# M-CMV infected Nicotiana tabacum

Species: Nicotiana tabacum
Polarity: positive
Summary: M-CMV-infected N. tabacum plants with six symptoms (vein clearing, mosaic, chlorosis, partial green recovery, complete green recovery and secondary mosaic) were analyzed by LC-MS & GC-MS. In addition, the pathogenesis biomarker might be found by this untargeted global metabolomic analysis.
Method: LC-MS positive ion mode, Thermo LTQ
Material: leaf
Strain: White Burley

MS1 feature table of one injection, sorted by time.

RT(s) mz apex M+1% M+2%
1 154.8 5.3e5 5 -
1 182.7 1.9e5 - -
1 151.0 1.6e5 - -
1 168.9 1.2e5 - -
1 164.9 1.0e5 - -
32 278.4 1.3e5 - -
33 146.2 1.1e6 15 -
33 152.0 6.3e5 - -
33 246.9 1.2e5 - -
33 183.0 1.1e5 - -
33 252.1 9.8e4 - -
33 178.2 9.5e4 - -
33 107.0 9.2e4 - -
34 122.9 5.8e6 16 15
34 138.8 5.3e6 2 -
34 136.8 1.5e6 - -
34 180.8 1.0e6 - -
34 234.7 8.9e5 - -
34 164.8 8.2e5 - -
34 156.7 4.5e5 - -
34 232.8 2.5e5 - -
34 219.9 2.2e5 - -
34 236.8 1.5e5 - -
34 264.7 1.1e5 25 -
34 248.1 9.2e4 - -
34 348.6 8.1e4 27 -
34 192.9 7.9e4 - -
34 120.9 7.6e5 - -
34 218.8 6.9e5 - -
34 105.0 6.2e5 - -
34 178.9 2.5e5 - -
34 134.9 2.3e5 - -
34 249.9 2.1e5 - -
34 262.8 1.5e5 - -
35 166.7 6.1e6 3 -
35 150.9 3.1e6 - -
35 152.9 1.2e6 - -
35 138.2 9.5e5 - -
35 184.6 8.4e5 - -
35 148.8 5.8e5 - -
35 156.1 2.4e5 - -
35 220.9 2.4e5 24 28
35 212.7 1.6e5 - -
35 363.4 8.0e4 - -
35 194.7 9.0e5 6 -
35 250.7 3.3e5 18 22
35 180.1 3.3e5 - -
35 119.0 3.0e5 - -
35 133.0 2.3e5 - -
35 235.8 1.6e5 - -
35 142.9 1.2e5 - -
35 106.0 1.1e5 - -
35 140.8 1.1e5 - -
35 198.8 8.9e4 - -
35 89.1 3.5e5 - -
35 248.8 2.7e5 - -
35 234.1 2.2e5 - -
35 364.4 9.3e4 - -
36 120.3 1.6e5 - -
38 420.7 8.6e4 - -
38 504.8 8.2e4 - -
38 168.8 1.4e6 - -
38 206.9 1.1e6 - -
38 291.0 9.1e5 8 -
38 374.8 5.2e5 - -
38 542.8 3.7e5 16 -
38 458.8 3.5e5 - -
38 209.0 2.5e5 - -
38 544.8 1.9e5 12 -
38 626.6 1.8e5 - -
38 84.9 1.6e5 - -
38 376.8 1.5e5 - -
38 628.6 1.3e5 14 26
38 460.9 1.3e5 - -
38 112.0 9.7e4 - -
38 280.9 1.9e5 - -
38 366.9 1.1e5 - -
38 532.8 1.0e5 - -
38 199.0 9.3e4 - -
39 170.9 4.3e5 12 10
39 112.9 3.1e5 5 -
39 219.0 2.2e5 - -
39 175.1 1.7e5 - -
39 114.8 1.6e5 - -
39 189.2 1.2e5 - -
39 177.2 1.1e5 - -
39 325.3 8.6e4 - -
39 133.0 1.4e6 - -
39 185.1 5.3e5 - -
39 225.1 2.7e5 21 -
39 265.0 1.4e5 - -
39 354.9 8.3e4 - -
39 104.0 3.6e6 6 14
39 292.9 8.9e5 8 -
39 134.0 4.1e5 - -
39 279.0 2.6e5 - -
40 147.0 4.4e6 - -
40 90.0 1.1e5 - -
41 120.0 9.5e5 7 -
41 307.0 2.4e5 11 -
41 188.0 2.0e5 - -
41 356.3 1.6e5 - -
41 148.1 1.4e6 6 -
41 205.2 1.1e6 11 5
41 170.1 6.6e5 - -
41 357.1 3.0e5 19 -
41 202.0 2.4e5 16 -
41 204.3 1.8e5 - -
41 290.9 1.7e5 - -
41 339.2 1.4e5 22 13
41 84.0 1.3e5 - -
41 335.0 8.5e4 15 16
41 300.0 8.0e4 12 -
41 350.0 2.0e5 19 -
41 332.1 1.3e5 23 -
41 195.0 1.2e5 15 -
41 187.2 9.1e4 - -
42 163.0 7.1e5 7 -
42 169.1 3.7e5 - -
42 325.0 2.7e5 14 8
42 145.0 2.1e5 - -
42 176.1 1.4e5 - -
42 181.0 1.1e5 - -
42 265.2 1.0e5 21 -
42 180.1 9.6e4 - -
42 198.1 1.6e6 8 2
43 118.1 4.4e5 8 -
43 242.1 2.9e5 12 3
44 138.0 2.7e5 11 4
44 137.0 1.8e5 - -
44 179.2 1.1e5 - -
44 191.1 3.0e5 11 -
44 154.1 1.2e5 - -
44 160.1 1.0e5 - -
44 93.0 9.4e4 9 -
44 373.4 7.7e4 - -
44 374.3 2.0e5 - -
45 231.0 3.5e5 11 3
45 116.0 3.2e6 6 -
45 434.1 7.6e5 17 4
45 86.0 4.3e5 6 -
45 193.0 3.8e5 - -
45 417.1 1.6e5 20 4
46 272.1 3.8e5 11 -
47 98.0 3.4e5 10 -
47 226.1 3.0e5 13 -
47 286.1 9.3e5 14 3
48 118.0 2.8e5 - -
48 225.0 8.1e4 - -
48 210.1 2.5e6 10 2
48 274.2 1.2e5 17 -
48 242.1 8.8e4 16 -
49 131.1 7.5e5 9 -
49 175.2 3.9e5 9 -
49 104.0 9.6e4 - -
49 360.1 3.4e5 14 -
49 174.3 1.3e5 - -
50 255.1 7.0e5 15 2
50 168.1 1.2e5 - -
51 144.1 1.2e5 - -
51 179.1 1.3e5 - -
51 277.3 1.2e5 30 -
51 150.1 2.9e5 19 -
52 272.2 1.3e5 21 -
52 172.1 8.7e4 - -
52 84.0 9.4e5 8 -
52 330.1 3.2e5 14 4
53 102.0 1.0e6 7 -
53 322.0 1.8e5 21 -
53 152.0 2.7e6 6 -
53 135.0 3.6e5 - -
54 161.0 1.5e5 - -
55 136.0 4.1e6 7 -
55 330.1 2.5e5 - -
57 146.1 4.5e5 9 -
58 118.0 3.9e6 6 1
58 244.1 3.2e5 13 -
58 235.0 1.2e5 19 -
60 515.4 2.4e5 28 6
60 130.0 1.4e5 - -
60 256.1 5.8e5 13 4
60 242.1 9.6e4 - -
61 86.1 8.4e4 - -
63 132.1 3.7e5 - -
64 168.1 3.6e5 - -
65 170.0 6.2e6 9 1
65 338.9 4.8e5 17 3
66 149.1 2.7e6 10 -
66 296.9 1.2e5 20 8
66 515.4 2.9e5 26 9
67 240.2 6.0e5 16 -
67 102.1 2.0e5 - -
67 153.0 2.7e7 6 5
67 304.8 1.4e6 14 7
68 304.0 1.5e5 - -
68 150.1 3.9e5 13 -
68 411.4 8.0e4 - -
69 356.1 1.0e5 - -
69 341.2 4.3e5 19 5
69 515.5 2.0e5 19 5
